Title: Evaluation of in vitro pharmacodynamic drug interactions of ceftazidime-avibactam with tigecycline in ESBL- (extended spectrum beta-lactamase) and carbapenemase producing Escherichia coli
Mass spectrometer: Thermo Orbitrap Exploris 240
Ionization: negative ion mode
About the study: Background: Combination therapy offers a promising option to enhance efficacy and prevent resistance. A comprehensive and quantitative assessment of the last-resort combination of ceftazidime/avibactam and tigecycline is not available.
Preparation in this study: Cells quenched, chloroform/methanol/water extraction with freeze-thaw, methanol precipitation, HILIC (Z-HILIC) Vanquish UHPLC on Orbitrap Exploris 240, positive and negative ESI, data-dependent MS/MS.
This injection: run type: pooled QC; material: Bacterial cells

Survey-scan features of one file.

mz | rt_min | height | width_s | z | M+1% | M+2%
133.0144 | 16.94 | 7.8e5 | 3 | - | - | -
201.0257 | 16.95 | 9.5e5 | 70 | - | - | -
179.0383 | 16.95 | 1.5e5 | 4 | - | - | -
65.0146 | 16.96 | 2.0e5 | 7 | - | - | -
61.0182 | 16.97 | 1.9e6 | 3 | - | - | -
133.0144 | 16.98 | 8.0e5 | 11 | - | - | -
179.0383 | 16.99 | 1.6e5 | 3 | - | - | -
61.0182 | 17.01 | 1.9e6 | 5 | - | - | -
232.9249 | 17.06 | 3.0e5 | 141 | - | - | -
61.0181 | 17.07 | 1.8e6 | 2 | - | - | -
83.0252 | 17.08 | 4.8e5 | 3 | - | - | -
61.0182 | 17.09 | 1.9e6 | 2 | - | - | -
156.9911 | 17.10 | 2.9e5 | 18 | - | - | -
61.9890 | 17.11 | 1.1e5 | 2 | - | - | -
201.0257 | 17.14 | 1.1e6 | 12 | - | - | -
83.0252 | 17.14 | 4.5e5 | 8 | - | - | -
133.0144 | 17.16 | 7.3e5 | 4 | - | - | -
61.0182 | 17.21 | 1.9e6 | 3 | - | - | -
61.9891 | 17.24 | 8.0e4 | 6 | - | - | -
83.0252 | 17.25 | 5.2e5 | 5 | - | - | -
65.0146 | 17.25 | 2.6e5 | 7 | - | - | -
106.0412 | 17.25 | 2.0e5 | 7 | - | - | -
141.0171 | 17.26 | 1.4e6 | 26 | - | - | -
156.9911 | 17.26 | 2.7e5 | 7 | - | - | -
119.0172 | 17.26 | 2.2e5 | 94 | - | - | -
61.0182 | 17.27 | 1.9e6 | 11 | - | - | -
116.9287 | 17.27 | 5.0e5 | 10 | - | - | -
133.0144 | 17.28 | 7.1e5 | 11 | - | - | -
61.0183 | 17.29 | 1.8e6 | 2 | - | - | -
179.0384 | 17.29 | 1.7e5 | 34 | - | - | -
202.0265 | 17.31 | 1.4e5 | 70 | - | - | -
83.0252 | 17.34 | 4.6e5 | 2 | - | - | -
156.9911 | 17.35 | 3.0e5 | 7 | - | - | -
61.0182 | 17.37 | 1.9e6 | 7 | - | - | -
141.0171 | 17.38 | 1.4e6 | 8 | - | - | -
155.0019 | 17.38 | 9.3e5 | 28 | - | - | -
203.0233 | 17.40 | 1.6e5 | 77 | - | - | -
202.0292 | 17.40 | 8.2e4 | 85 | - | - | -
73.0296 | 17.42 | 4.7e5 | 26 | - | - | -
116.9287 | 17.42 | 4.5e5 | 6 | - | - | -
227.0051 | 17.42 | 7.0e4 | 151 | - | - | -
155.0020 | 17.43 | 8.8e5 | 3 | - | - | -
133.0144 | 17.43 | 6.6e5 | 24 | - | - | -
83.0252 | 17.43 | 4.8e5 | 6 | - | - | -
65.0146 | 17.44 | 2.3e5 | 5 | - | - | -
106.0412 | 17.44 | 2.0e5 | 6 | - | - | -
61.0182 | 17.48 | 1.9e6 | 11 | - | - | -
116.9287 | 17.49 | 4.4e5 | 12 | - | - | -
201.0257 | 17.50 | 1.2e6 | 47 | - | - | -
172.9581 | 17.50 | 9.8e5 | 106 | - | - | -
155.0020 | 17.50 | 9.3e5 | 7 | - | - | -
141.0171 | 17.52 | 1.4e6 | 11 | - | - | -
187.0101 | 17.57 | 7.5e4 | 73 | - | - | -
83.0252 | 17.58 | 6.1e5 | 6 | - | - | -
65.0146 | 17.58 | 3.0e5 | 8 | - | - | -
106.0412 | 17.58 | 2.1e5 | 3 | - | - | -
75.0088 | 17.58 | 8.2e4 | 529 | - | - | -
156.9913 | 17.60 | 2.6e5 | 4 | - | - | -
65.0147 | 17.61 | 1.7e5 | 4 | - | - | -
156.9911 | 17.62 | 2.9e5 | 4 | - | - | -
61.0182 | 17.64 | 1.8e6 | 4 | - | - | -
141.0171 | 17.64 | 1.4e6 | 6 | - | - | -
83.0252 | 17.64 | 4.8e5 | 9 | - | - | -
61.0182 | 17.66 | 1.9e6 | 5 | - | - | -
155.0020 | 17.66 | 9.0e5 | 6 | - | - | -
173.9578 | 17.66 | 9.6e4 | 86 | - | - | -
283.0287 | 17.66 | 7.5e4 | 71 | - | - | -
166.9840 | 17.67 | 2.4e5 | 200 | - | - | -
89.0245 | 17.68 | 4.2e5 | 31 | - | - | -
141.0172 | 17.72 | 1.4e6 | 4 | - | - | -
91.0303 | 17.73 | 9.3e4 | 9 | - | - | -
155.0020 | 17.75 | 9.0e5 | 5 | - | - | -
89.0245 | 17.75 | 4.1e5 | 9 | - | - | -
156.9911 | 17.75 | 3.0e5 | 8 | - | - | -
73.0296 | 17.76 | 4.4e5 | 4 | - | - | -
61.0182 | 17.77 | 1.8e6 | 3 | - | - | -
83.0252 | 17.83 | 4.5e5 | 5 | - | - | -
155.0020 | 17.84 | 9.5e5 | 7 | - | - | -
61.0182 | 17.85 | 1.9e6 | 3 | - | - | -
89.0246 | 17.86 | 3.5e5 | 4 | - | - | -
141.0171 | 17.89 | 1.2e6 | 11 | - | - | -
146.9662 | 17.90 | 3.3e5 | 76 | - | - | -
179.0384 | 17.91 | 1.6e5 | 25 | - | - | -
155.0020 | 17.93 | 8.8e5 | 5 | - | - | -
83.0252 | 17.93 | 5.2e5 | 8 | - | - | -
91.0303 | 17.93 | 1.3e5 | 9 | - | - | -
65.0146 | 17.94 | 2.9e5 | 6 | - | - | -
146.9662 | 17.95 | 3.7e5 | 3 | - | - | -
116.9726 | 17.96 | 7.1e4 | 165 | - | - | -
155.0020 | 18.01 | 9.3e5 | 7 | - | - | -
83.0252 | 18.02 | 5.1e5 | 5 | - | - | -
146.9662 | 18.02 | 4.2e5 | 13 | - | - | -
179.0384 | 18.04 | 1.7e5 | 5 | - | - | -
156.9911 | 18.08 | 2.2e5 | 11 | - | - | -
83.0252 | 18.10 | 6.1e5 | 6 | - | - | -
65.0146 | 18.10 | 4.0e5 | 18 | - | - | -
155.0020 | 18.12 | 9.5e5 | 11 | - | - | -
141.0171 | 18.15 | 1.0e6 | 8 | - | - | -
116.9287 | 18.15 | 5.0e5 | 18 | - | - | -
133.0144 | 18.16 | 1.4e5 | 16 | - | - | -
